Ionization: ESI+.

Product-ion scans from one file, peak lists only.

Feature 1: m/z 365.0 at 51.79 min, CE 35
peakList = [(276.7, 43), (291.3, 20), (292.8, 20), (293.9, 29), (294.7, 33), (301.0, 25), (307.0, 20), (319.7, 47), (320.8, 100), (321.8, 68), (323.2, 26), (337.1, 33), (338.0, 27), (338.9, 39), (340.7, 24), (346.3, 33), (347.1, 47), (349.5, 38), (350.6, 26), (352.6, 36), (353.8, 26), (354.7, 26), (355.8, 43), (358.0, 20), (358.8, 36), (359.8, 30), (362.0, 73), (363.3, 25)]

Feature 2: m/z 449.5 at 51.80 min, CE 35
peakList = [(361.0, 29), (376.9, 48), (378.7, 47), (380.7, 26), (385.2, 39), (389.1, 26), (392.7, 57), (393.7, 33), (404.2, 25), (404.9, 100), (406.1, 73), (420.7, 27), (422.5, 91), (423.7, 65), (424.6, 24), (425.7, 32), (430.9, 52), (431.9, 58), (435.0, 38), (435.9, 36), (437.1, 39), (437.8, 32), (439.5, 59), (440.3, 86), (441.3, 67), (442.9, 28), (446.8, 31), (449.7, 36)]

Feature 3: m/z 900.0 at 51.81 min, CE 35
peakList = [(633.6, 6), (648.2, 8), (653.1, 4), (661.8, 6), (674.9, 21), (676.0, 10), (683.4, 9), (684.1, 15), (684.9, 5), (881.8, 7), (887.9, 100)]

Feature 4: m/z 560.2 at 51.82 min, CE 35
peakList = [(388.2, 25), (488.1, 30), (495.1, 29), (497.4, 23), (498.4, 27), (500.1, 31), (501.6, 45), (502.6, 23), (504.4, 30), (515.4, 33), (516.1, 73), (516.9, 36), (518.8, 23), (533.0, 21), (534.0, 26), (535.2, 28), (541.6, 66), (542.5, 53), (543.5, 23), (544.3, 62), (545.4, 30), (548.0, 100), (548.9, 25), (550.1, 73), (551.0, 92), (551.8, 21), (552.5, 26), (560.1, 34)]

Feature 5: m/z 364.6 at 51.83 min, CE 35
peakList = [(274.8, 17), (276.9, 25), (290.5, 35), (291.6, 16), (292.8, 17), (294.7, 16), (303.9, 12), (309.1, 13), (319.7, 100), (320.8, 66), (321.9, 12), (322.9, 14), (337.2, 16), (338.1, 24), (338.9, 22), (340.9, 17), (346.1, 25), (346.9, 19), (350.3, 16), (351.8, 13), (353.6, 13), (354.8, 30), (355.9, 22), (358.0, 12), (358.7, 19), (359.9, 15), (361.9, 16), (364.9, 14)]

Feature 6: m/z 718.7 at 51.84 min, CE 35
peakList = [(550.9, 18), (590.4, 24), (608.9, 20), (626.6, 20), (638.1, 18), (643.8, 21), (645.1, 50), (646.4, 75), (647.3, 26), (651.4, 50), (655.9, 34), (657.0, 49), (658.3, 49), (659.4, 23), (662.1, 31), (663.1, 44), (674.1, 54), (692.4, 19), (700.2, 100), (702.0, 60), (702.6, 41), (704.9, 74), (705.7, 31), (706.8, 31), (707.6, 18), (708.5, 34), (709.2, 47), (710.1, 37)]

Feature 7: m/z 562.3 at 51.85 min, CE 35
peakList = [(470.3, 12), (472.0, 18), (474.1, 11), (487.9, 12), (490.0, 16), (497.6, 10), (498.9, 12), (500.0, 11), (503.5, 23), (505.5, 15), (518.0, 22), (519.0, 28), (520.2, 10), (520.8, 10), (535.4, 10), (541.5, 11), (542.6, 32), (544.2, 29), (545.2, 18), (546.2, 34), (547.1, 19), (548.4, 11), (549.5, 33), (550.3, 100), (551.0, 16), (551.8, 23), (552.9, 61), (553.9, 24)]

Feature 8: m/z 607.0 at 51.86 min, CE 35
peakList = [(411.6, 20), (496.1, 30), (532.6, 26), (533.7, 25), (535.9, 21), (536.7, 21), (537.7, 17), (542.8, 23), (547.5, 23), (548.5, 17), (550.0, 22), (562.2, 23), (564.0, 25), (578.6, 23), (580.6, 19), (581.9, 21), (586.6, 43), (588.6, 81), (589.5, 100), (590.7, 26), (591.5, 25), (592.2, 17), (594.7, 44), (595.8, 23), (596.8, 37), (597.7, 82), (598.6, 17), (607.0, 26)]

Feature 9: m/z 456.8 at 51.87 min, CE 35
peakList = [(175.1, 17), (311.2, 25), (329.2, 100), (365.9, 14), (381.5, 17), (391.9, 19), (393.0, 23), (395.1, 15), (398.8, 23), (412.5, 35), (414.7, 22), (415.8, 17), (430.8, 21), (431.9, 22), (438.2, 49), (439.3, 53), (440.3, 29), (441.6, 34), (444.2, 58), (445.3, 38), (446.3, 19), (447.4, 72), (448.4, 36), (449.8, 17), (450.8, 29), (451.8, 15), (454.7, 21), (456.8, 26)]

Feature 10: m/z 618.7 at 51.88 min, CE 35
peakList = [(329.3, 12), (387.8, 12), (433.3, 13), (443.0, 8), (451.9, 23), (457.4, 14), (460.6, 4), (461.3, 40), (492.0, 8), (500.7, 100), (501.5, 12), (525.4, 6), (526.7, 10), (547.0, 9), (556.0, 45), (557.1, 7), (558.5, 11), (559.8, 5), (564.9, 7), (574.3, 7), (576.0, 4), (600.1, 5), (601.0, 5), (603.4, 15), (604.3, 4), (606.4, 15), (607.4, 5), (609.3, 11)]

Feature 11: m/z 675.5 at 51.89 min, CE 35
peakList = [(240.2, 8), (274.2, 38), (345.3, 19), (353.2, 17), (440.4, 10), (460.3, 17), (529.0, 20), (555.3, 8), (606.5, 8), (608.2, 13), (609.2, 8), (610.6, 23), (611.4, 11), (615.2, 12), (616.1, 8), (630.2, 10), (630.8, 12), (632.8, 15), (633.6, 65), (656.7, 21), (657.6, 100), (658.6, 15), (660.1, 14), (661.2, 21), (661.9, 100), (663.3, 7), (665.7, 34), (666.5, 10)]

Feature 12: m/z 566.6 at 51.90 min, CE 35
peakList = [(440.5, 9), (457.9, 14), (473.9, 12), (475.7, 13), (491.7, 14), (492.8, 23), (493.6, 15), (494.9, 19), (497.2, 12), (499.6, 9), (502.1, 43), (502.9, 13), (503.5, 16), (505.7, 29), (508.0, 22), (509.1, 27), (510.2, 15), (522.1, 12), (522.8, 10), (548.1, 29), (549.5, 18), (550.4, 32), (551.8, 14), (554.4, 100), (555.8, 33), (556.7, 29), (557.4, 16), (558.1, 18)]

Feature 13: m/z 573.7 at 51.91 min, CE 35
peakList = [(427.0, 21), (452.4, 18), (483.2, 33), (487.1, 18), (489.0, 16), (498.7, 20), (500.1, 16), (502.3, 30), (503.4, 23), (506.9, 20), (510.2, 28), (511.7, 19), (515.2, 21), (529.1, 22), (530.1, 33), (530.9, 29), (532.1, 17), (533.1, 21), (553.5, 29), (555.5, 100), (557.3, 54), (558.3, 38), (559.2, 48), (561.4, 100), (562.4, 20), (563.4, 37), (564.4, 89), (565.6, 38)]

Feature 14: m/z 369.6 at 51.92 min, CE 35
peakList = [(242.8, 100), (281.9, 26), (298.0, 37), (299.0, 28), (308.0, 41), (324.9, 56), (325.9, 55), (326.9, 34), (328.1, 37), (341.9, 25), (342.8, 29), (343.8, 44), (344.8, 35), (345.8, 40), (351.2, 34), (352.0, 72), (354.9, 29), (356.9, 25), (357.9, 37), (359.3, 35), (360.2, 61), (361.3, 27), (362.8, 49), (363.9, 64), (364.9, 47), (365.8, 37), (366.8, 33), (369.9, 36)]

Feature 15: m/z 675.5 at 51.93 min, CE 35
peakList = [(240.1, 7), (274.3, 35), (325.2, 7), (345.4, 16), (353.3, 15), (440.2, 10), (460.5, 14), (529.0, 16), (602.2, 8), (603.2, 8), (608.2, 12), (609.3, 9), (610.2, 9), (610.9, 14), (611.6, 11), (615.5, 14), (629.5, 9), (630.5, 7), (631.2, 13), (632.4, 11), (633.5, 63), (656.8, 22), (657.6, 100), (658.6, 11), (660.6, 7), (661.5, 28), (662.2, 79), (666.1, 31)]

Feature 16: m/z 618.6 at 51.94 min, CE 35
peakList = [(294.7, 7), (329.3, 12), (387.9, 17), (433.2, 8), (451.6, 6), (457.4, 17), (461.0, 28), (492.0, 6), (501.1, 100), (526.2, 12), (526.9, 9), (537.8, 7), (545.1, 6), (554.1, 9), (555.4, 13), (556.0, 18), (556.7, 11), (557.8, 5), (574.6, 10), (600.0, 26), (601.1, 9), (602.4, 14), (603.3, 8), (606.1, 16), (607.5, 14), (609.1, 35), (610.1, 13), (611.1, 6)]

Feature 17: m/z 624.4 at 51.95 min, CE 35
peakList = [(500.8, 38), (534.0, 21), (538.4, 16), (549.7, 23), (550.8, 58), (551.6, 35), (552.7, 61), (554.5, 28), (556.5, 25), (558.5, 37), (559.9, 23), (565.1, 27), (566.2, 29), (567.2, 25), (568.0, 20), (580.5, 32), (581.4, 40), (598.7, 24), (604.3, 25), (605.6, 67), (606.5, 85), (607.5, 63), (608.5, 20), (609.6, 18), (612.2, 100), (614.9, 91), (615.8, 27), (619.1, 17)]

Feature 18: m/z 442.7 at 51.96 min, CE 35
peakList = [(368.8, 29), (371.0, 51), (377.8, 30), (383.0, 28), (385.3, 27), (386.3, 57), (387.0, 31), (398.1, 50), (398.9, 73), (400.8, 28), (402.0, 25), (407.1, 42), (416.0, 49), (416.7, 35), (418.8, 28), (424.1, 56), (425.2, 67), (426.1, 54), (428.3, 37), (429.4, 30), (430.2, 48), (432.3, 32), (433.4, 100), (434.5, 27), (435.5, 34), (436.5, 35), (438.7, 28), (442.7, 66)]

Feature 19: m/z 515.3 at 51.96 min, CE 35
peakList = [(402.6, 21), (425.0, 26), (425.8, 19), (442.9, 22), (453.9, 22), (454.9, 39), (458.1, 29), (459.2, 26), (470.2, 22), (471.0, 39), (471.9, 53), (472.9, 20), (475.1, 23), (488.4, 36), (491.4, 30), (497.0, 48), (497.8, 30), (498.4, 52), (499.8, 58), (500.7, 38), (501.7, 29), (503.1, 29), (503.9, 37), (505.8, 100), (506.4, 49), (507.3, 19), (508.1, 19), (515.7, 46)]

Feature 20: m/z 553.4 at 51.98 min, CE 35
peakList = [(413.4, 34), (424.2, 26), (426.5, 50), (462.9, 31), (468.0, 27), (475.2, 33), (478.9, 93), (480.1, 52), (481.0, 71), (489.5, 26), (493.9, 27), (496.5, 87), (509.0, 54), (509.9, 38), (511.8, 65), (525.6, 27), (526.7, 30), (527.5, 28), (535.1, 100), (536.1, 37), (537.0, 36), (538.1, 80), (539.1, 30), (540.6, 75), (541.7, 85), (543.0, 41), (544.0, 86), (544.8, 79)]

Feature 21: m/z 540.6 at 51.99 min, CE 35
peakList = [(274.2, 30), (450.3, 35), (453.2, 21), (463.8, 28), (465.6, 37), (466.6, 31), (467.4, 33), (468.1, 25), (472.5, 21), (475.8, 34), (476.7, 24), (478.4, 23), (479.6, 24), (480.4, 24), (483.6, 55), (495.7, 34), (496.6, 24), (497.6, 32), (511.7, 28), (520.2, 35), (522.3, 70), (523.1, 26), (524.3, 43), (526.1, 31), (529.4, 30), (530.3, 27), (531.4, 100), (533.6, 22)]

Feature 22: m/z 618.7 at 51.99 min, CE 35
peakList = [(449.1, 19), (451.9, 25), (500.7, 80), (501.6, 28), (506.0, 24), (507.7, 23), (513.4, 20), (545.8, 21), (553.0, 25), (554.8, 37), (556.2, 33), (558.1, 25), (560.4, 26), (562.2, 25), (565.3, 20), (574.4, 60), (575.8, 49), (578.0, 22), (599.4, 24), (600.4, 100), (601.4, 95), (602.3, 43), (603.3, 23), (605.1, 55), (606.2, 70), (607.2, 77), (609.6, 86), (618.4, 19)]

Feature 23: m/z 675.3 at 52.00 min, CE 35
peakList = [(240.1, 8), (274.1, 36), (345.4, 19), (353.2, 15), (440.3, 8), (460.5, 10), (528.9, 9), (555.2, 7), (603.3, 6), (607.7, 6), (610.7, 15), (611.4, 12), (612.7, 6), (614.0, 6), (615.2, 9), (617.1, 6), (629.5, 9), (630.5, 10), (631.3, 7), (632.5, 12), (633.5, 59), (656.9, 25), (657.6, 90), (658.7, 11), (659.7, 10), (660.8, 14), (661.9, 100), (665.9, 26)]

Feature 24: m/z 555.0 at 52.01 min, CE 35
peakList = [(404.7, 9), (414.0, 9), (440.2, 12), (441.3, 9), (449.5, 8), (462.1, 9), (481.6, 9), (482.7, 12), (486.9, 9), (490.5, 13), (494.2, 9), (495.3, 10), (497.1, 15), (510.0, 11), (510.7, 35), (511.6, 11), (512.9, 19), (528.7, 17), (536.3, 16), (537.0, 33), (539.5, 22), (540.8, 19), (542.1, 12), (542.9, 9), (543.9, 30), (545.5, 100), (546.6, 28), (554.7, 20)]

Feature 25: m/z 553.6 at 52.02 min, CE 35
peakList = [(426.6, 13), (478.9, 33), (481.0, 41), (481.9, 14), (483.9, 20), (487.6, 13), (488.8, 32), (490.7, 25), (493.2, 17), (495.0, 19), (496.0, 16), (496.9, 22), (508.5, 18), (509.6, 41), (510.8, 18), (512.0, 13), (526.6, 14), (527.7, 14), (532.9, 19), (535.2, 53), (536.2, 29), (538.3, 16), (539.4, 25), (541.7, 25), (542.4, 43), (543.6, 46), (544.5, 100), (553.9, 24)]

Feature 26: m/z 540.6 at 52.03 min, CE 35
peakList = [(175.0, 21), (274.3, 90), (288.2, 17), (345.5, 17), (353.1, 16), (420.9, 15), (427.8, 14), (431.8, 20), (432.6, 25), (449.7, 27), (450.4, 51), (455.6, 25), (456.2, 54), (460.4, 34), (467.0, 22), (467.9, 22), (473.2, 41), (474.0, 39), (479.2, 15), (479.9, 25), (519.6, 18), (522.2, 31), (524.5, 19), (525.8, 59), (527.3, 15), (529.4, 100), (530.9, 19), (531.7, 27)]

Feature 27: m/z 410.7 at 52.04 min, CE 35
peakList = [(319.9, 21), (320.9, 100), (336.9, 22), (338.6, 35), (349.9, 13), (354.8, 14), (365.9, 48), (366.7, 44), (367.9, 53), (369.0, 15), (382.9, 12), (383.9, 46), (384.8, 23), (385.7, 45), (386.7, 16), (391.2, 16), (392.2, 30), (393.2, 24), (394.4, 19), (396.2, 12), (398.5, 23), (400.5, 17), (401.2, 23), (401.8, 32), (402.6, 19), (403.8, 22), (405.4, 21), (410.8, 38)]

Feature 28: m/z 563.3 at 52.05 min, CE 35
peakList = [(448.6, 24), (451.1, 6), (472.6, 12), (475.6, 8), (480.2, 6), (488.9, 7), (489.7, 7), (490.9, 14), (499.2, 13), (501.5, 13), (505.5, 8), (506.5, 7), (508.8, 8), (518.9, 19), (519.8, 12), (521.8, 16), (536.4, 22), (544.6, 15), (545.4, 30), (546.5, 19), (548.3, 9), (549.0, 8), (550.4, 20), (551.5, 18), (552.6, 9), (553.9, 100), (554.6, 22), (555.8, 7)]

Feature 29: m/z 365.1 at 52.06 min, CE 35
peakList = [(252.0, 32), (276.8, 26), (277.8, 19), (290.9, 23), (291.9, 19), (294.0, 50), (294.9, 19), (319.9, 24), (320.7, 100), (321.9, 74), (323.0, 21), (323.8, 19), (338.8, 51), (339.9, 29), (346.2, 19), (347.1, 27), (350.3, 26), (351.2, 18), (353.4, 22), (354.9, 19), (355.7, 30), (356.6, 19), (359.0, 21), (359.7, 19), (360.6, 18), (361.4, 19), (362.3, 41), (365.0, 53)]

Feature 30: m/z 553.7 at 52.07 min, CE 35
peakList = [(413.4, 27), (439.8, 16), (475.5, 13), (476.7, 14), (480.0, 21), (480.8, 16), (481.7, 13), (484.5, 16), (489.9, 14), (490.7, 13), (494.0, 14), (496.2, 16), (496.9, 13), (497.7, 12), (508.9, 15), (509.7, 21), (510.7, 18), (511.7, 19), (535.3, 42), (536.2, 14), (537.1, 22), (538.5, 23), (540.2, 25), (541.5, 49), (542.5, 20), (543.8, 33), (544.8, 100), (553.8, 11)]

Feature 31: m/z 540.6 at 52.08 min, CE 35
peakList = [(274.2, 44), (421.1, 21), (432.7, 22), (449.4, 36), (450.4, 61), (455.4, 29), (460.5, 24), (465.8, 38), (467.3, 33), (468.6, 33), (470.1, 25), (473.1, 69), (479.1, 27), (482.9, 21), (483.7, 20), (496.6, 55), (497.6, 39), (498.7, 26), (511.8, 21), (521.5, 40), (522.5, 75), (523.8, 34), (526.0, 45), (528.0, 33), (529.3, 100), (530.5, 27), (531.2, 27), (533.5, 30)]

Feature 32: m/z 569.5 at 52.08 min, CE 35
peakList = [(476.2, 9), (478.7, 32), (480.7, 9), (493.1, 10), (494.9, 100), (497.7, 13), (498.8, 9), (501.6, 10), (504.9, 13), (509.0, 11), (509.9, 9), (510.9, 13), (524.7, 18), (527.2, 17), (527.9, 12), (542.2, 9), (549.9, 11), (551.2, 39), (552.2, 19), (553.2, 9), (554.1, 36), (555.4, 9), (556.7, 12), (557.6, 30), (558.5, 9), (560.0, 50), (560.7, 16), (563.5, 11)]

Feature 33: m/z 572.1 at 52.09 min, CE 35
peakList = [(481.9, 16), (495.9, 6), (497.8, 17), (500.9, 5), (502.0, 7), (507.4, 5), (511.0, 11), (512.1, 5), (513.0, 8), (514.1, 5), (515.0, 6), (527.9, 12), (529.1, 7), (530.3, 10), (543.7, 5), (551.7, 11), (552.6, 7), (553.5, 21), (554.3, 13), (555.6, 37), (557.1, 17), (558.0, 6), (559.5, 34), (560.3, 9), (561.5, 100), (562.3, 24), (563.0, 25), (571.7, 8)]

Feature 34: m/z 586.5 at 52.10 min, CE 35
peakList = [(470.4, 28), (482.4, 29), (493.3, 24), (496.0, 30), (496.9, 31), (498.9, 24), (501.0, 74), (511.0, 31), (511.9, 49), (513.1, 45), (515.1, 33), (517.4, 22), (518.7, 26), (526.1, 28), (527.4, 24), (529.6, 30), (542.6, 55), (544.5, 46), (560.8, 26), (567.1, 23), (568.2, 100), (569.1, 45), (570.5, 73), (572.3, 42), (574.1, 78), (575.3, 24), (576.5, 94), (577.5, 61)]

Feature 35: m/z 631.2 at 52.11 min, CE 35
peakList = [(345.2, 33), (353.1, 26), (440.3, 15), (460.5, 35), (502.5, 39), (537.1, 30), (540.9, 20), (544.4, 14), (555.0, 27), (558.8, 24), (563.5, 24), (566.6, 12), (570.5, 16), (571.6, 18), (574.3, 18), (575.5, 81), (576.6, 13), (587.1, 42), (605.7, 13), (612.7, 100), (613.6, 56), (615.7, 46), (617.0, 31), (619.1, 39), (619.8, 32), (621.6, 75), (622.7, 28), (630.8, 19)]

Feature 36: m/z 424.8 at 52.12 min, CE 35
peakList = [(334.0, 35), (334.9, 30), (351.9, 33), (352.9, 30), (359.8, 19), (365.0, 23), (366.1, 22), (367.8, 21), (369.8, 22), (379.8, 100), (380.9, 28), (381.8, 40), (395.8, 23), (397.0, 32), (397.7, 49), (398.8, 36), (399.7, 55), (406.2, 55), (407.1, 43), (407.9, 18), (410.1, 24), (413.4, 28), (414.6, 32), (415.6, 43), (416.6, 41), (419.9, 30), (421.1, 19), (424.8, 60)]

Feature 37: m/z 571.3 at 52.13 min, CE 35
peakList = [(480.9, 51), (495.2, 5), (496.8, 100), (497.8, 7), (498.9, 8), (500.8, 4), (505.2, 5), (506.2, 4), (507.0, 6), (508.0, 5), (510.9, 8), (513.1, 12), (514.4, 4), (527.0, 8), (528.9, 7), (542.7, 5), (544.4, 5), (550.9, 15), (552.9, 10), (553.6, 7), (554.4, 8), (555.1, 19), (555.7, 16), (557.8, 9), (558.6, 7), (559.2, 19), (560.9, 55), (562.1, 16)]

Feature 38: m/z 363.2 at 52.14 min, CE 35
peakList = [(236.0, 37), (253.6, 9), (272.8, 8), (288.9, 9), (290.2, 9), (290.8, 18), (306.8, 11), (308.8, 10), (317.8, 34), (318.9, 100), (319.8, 66), (324.8, 17), (335.0, 12), (335.7, 10), (336.7, 23), (337.6, 16), (338.8, 12), (339.8, 16), (345.0, 16), (348.9, 7), (351.4, 7), (352.7, 20), (353.9, 16), (354.8, 8), (355.6, 12), (356.8, 12), (357.8, 13), (359.9, 10)]

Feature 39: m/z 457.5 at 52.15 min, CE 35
peakList = [(329.2, 100), (383.1, 23), (396.8, 26), (398.2, 24), (399.0, 24), (411.9, 22), (413.0, 55), (413.7, 49), (414.7, 23), (429.0, 25), (430.9, 22), (431.8, 48), (437.4, 26), (438.9, 55), (439.6, 57), (440.2, 61), (441.4, 30), (442.6, 55), (443.5, 31), (444.5, 23), (445.3, 57), (446.9, 28), (447.6, 45), (448.5, 84), (449.4, 52), (450.9, 28), (452.7, 26), (454.9, 26)]

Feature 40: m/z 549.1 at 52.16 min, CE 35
peakList = [(227.1, 13), (330.3, 100), (355.6, 11), (394.3, 11), (403.3, 16), (404.0, 5), (406.4, 33), (411.8, 20), (420.5, 84), (428.7, 6), (470.4, 9), (475.3, 38), (476.6, 10), (481.2, 8), (482.6, 6), (483.3, 5), (484.5, 98), (486.3, 5), (503.8, 4), (504.8, 9), (505.7, 4), (507.4, 23), (508.1, 19), (530.7, 9), (531.4, 12), (534.0, 7), (537.2, 52), (540.1, 23)]

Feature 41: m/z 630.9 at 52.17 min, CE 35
peakList = [(288.3, 16), (502.3, 25), (524.9, 16), (546.9, 23), (549.0, 29), (556.7, 15), (558.6, 22), (566.4, 28), (570.0, 30), (570.8, 20), (573.1, 15), (575.6, 18), (586.4, 30), (587.6, 17), (589.0, 24), (591.8, 20), (603.3, 15), (604.7, 19), (610.5, 21), (612.3, 70), (613.2, 94), (614.3, 27), (615.1, 41), (615.8, 41), (619.1, 54), (621.4, 100), (622.5, 31), (630.6, 21)]

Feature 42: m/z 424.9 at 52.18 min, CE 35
peakList = [(335.1, 46), (350.8, 17), (351.9, 24), (353.0, 40), (354.3, 30), (359.2, 26), (363.9, 22), (367.6, 20), (369.7, 22), (379.5, 17), (380.2, 22), (380.9, 36), (382.0, 97), (384.5, 17), (396.0, 24), (397.2, 23), (398.8, 55), (399.8, 100), (406.2, 92), (407.2, 50), (413.3, 28), (414.6, 27), (415.6, 53), (416.6, 24), (417.6, 45), (418.5, 19), (419.7, 26), (424.9, 72)]

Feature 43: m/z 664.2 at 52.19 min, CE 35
peakList = [(585.2, 18), (588.0, 16), (592.6, 28), (595.8, 34), (596.5, 21), (600.7, 26), (601.9, 24), (603.0, 31), (605.9, 40), (611.3, 35), (619.9, 81), (621.1, 22), (622.6, 20), (623.9, 24), (637.7, 36), (644.1, 40), (645.7, 85), (646.5, 85), (647.6, 22), (648.6, 62), (649.5, 34), (650.3, 36), (651.9, 100), (652.8, 37), (654.6, 67), (655.6, 36), (662.5, 21), (663.9, 20)]

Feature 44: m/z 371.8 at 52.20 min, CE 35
peakList = [(245.0, 48), (301.0, 32), (315.9, 24), (326.9, 39), (328.0, 51), (329.1, 23), (330.1, 53), (332.3, 23), (336.4, 25), (343.4, 44), (344.0, 31), (345.1, 49), (347.8, 74), (348.8, 27), (353.0, 62), (354.0, 70), (356.9, 41), (359.1, 50), (360.1, 50), (361.6, 59), (362.4, 58), (363.4, 43), (364.8, 22), (365.7, 57), (366.4, 29), (367.5, 25), (368.7, 56), (371.8, 100)]

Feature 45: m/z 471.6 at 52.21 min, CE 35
peakList = [(175.0, 14), (214.0, 66), (285.2, 11), (288.1, 81), (313.2, 85), (314.3, 6), (398.2, 8), (399.4, 5), (403.3, 100), (404.3, 11), (426.2, 48), (427.0, 9), (427.7, 11), (428.8, 6), (447.9, 5), (452.1, 6), (453.1, 14), (454.2, 13), (455.3, 8), (456.4, 10), (459.0, 5), (459.8, 12), (460.6, 9), (461.9, 5), (462.6, 26), (465.9, 5), (468.0, 5), (472.0, 8)]

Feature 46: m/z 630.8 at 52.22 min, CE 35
peakList = [(417.9, 15), (506.4, 19), (521.9, 16), (540.7, 24), (543.2, 16), (550.7, 16), (555.3, 26), (561.0, 38), (563.4, 19), (564.1, 20), (565.4, 48), (575.1, 20), (586.5, 38), (587.8, 33), (588.9, 20), (590.9, 18), (604.8, 34), (607.0, 14), (611.0, 21), (612.3, 44), (613.2, 38), (614.5, 20), (615.2, 100), (616.0, 54), (618.4, 77), (619.5, 56), (620.9, 69), (621.9, 67)]

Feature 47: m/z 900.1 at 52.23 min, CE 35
peakList = [(633.7, 6), (648.5, 10), (652.8, 4), (661.7, 10), (675.1, 21), (676.0, 6), (683.7, 17), (684.4, 5), (685.1, 6), (881.6, 4), (887.9, 100)]

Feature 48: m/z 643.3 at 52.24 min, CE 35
peakList = [(534.5, 23), (561.0, 19), (564.4, 24), (568.5, 16), (569.6, 44), (570.5, 30), (571.8, 21), (572.9, 22), (576.6, 39), (577.8, 22), (578.8, 43), (581.8, 31), (585.6, 30), (586.6, 50), (598.6, 18), (599.8, 51), (600.7, 32), (601.8, 23), (614.8, 23), (625.0, 64), (626.0, 41), (627.1, 70), (628.5, 19), (629.4, 20), (631.0, 87), (632.1, 37), (634.0, 100), (643.0, 29)]

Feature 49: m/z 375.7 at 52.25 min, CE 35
peakList = [(246.7, 61), (264.7, 38), (303.8, 25), (312.0, 16), (318.0, 21), (330.0, 18), (330.9, 68), (331.9, 100), (332.9, 28), (333.9, 21), (347.1, 17), (349.0, 24), (349.9, 30), (351.0, 19), (351.8, 28), (357.0, 65), (358.0, 46), (359.6, 20), (360.9, 31), (363.5, 49), (365.9, 24), (366.8, 30), (367.7, 17), (370.0, 18), (371.3, 16), (372.7, 40), (373.9, 19), (375.9, 34)]

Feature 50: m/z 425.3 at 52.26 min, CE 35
peakList = [(334.9, 79), (352.7, 36), (354.2, 15), (361.0, 14), (363.9, 18), (366.9, 20), (367.9, 15), (368.8, 16), (380.2, 38), (381.0, 36), (381.9, 87), (383.9, 16), (396.9, 29), (397.6, 19), (398.6, 21), (399.8, 100), (401.5, 25), (406.7, 33), (407.6, 33), (408.3, 17), (410.5, 24), (413.7, 28), (414.8, 30), (415.9, 28), (416.7, 30), (417.6, 18), (421.7, 31), (425.0, 57)]

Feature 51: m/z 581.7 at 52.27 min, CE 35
peakList = [(294.8, 5), (313.9, 6), (329.3, 9), (388.0, 10), (452.6, 7), (457.0, 20), (461.2, 9), (462.3, 5), (476.4, 45), (488.5, 8), (501.1, 100), (502.0, 8), (508.7, 17), (509.5, 11), (517.9, 10), (523.8, 8), (526.0, 18), (536.9, 8), (538.5, 5), (558.6, 14), (563.0, 7), (564.1, 10), (565.5, 10), (566.7, 37), (569.1, 16), (569.9, 58), (571.4, 6), (572.7, 10)]
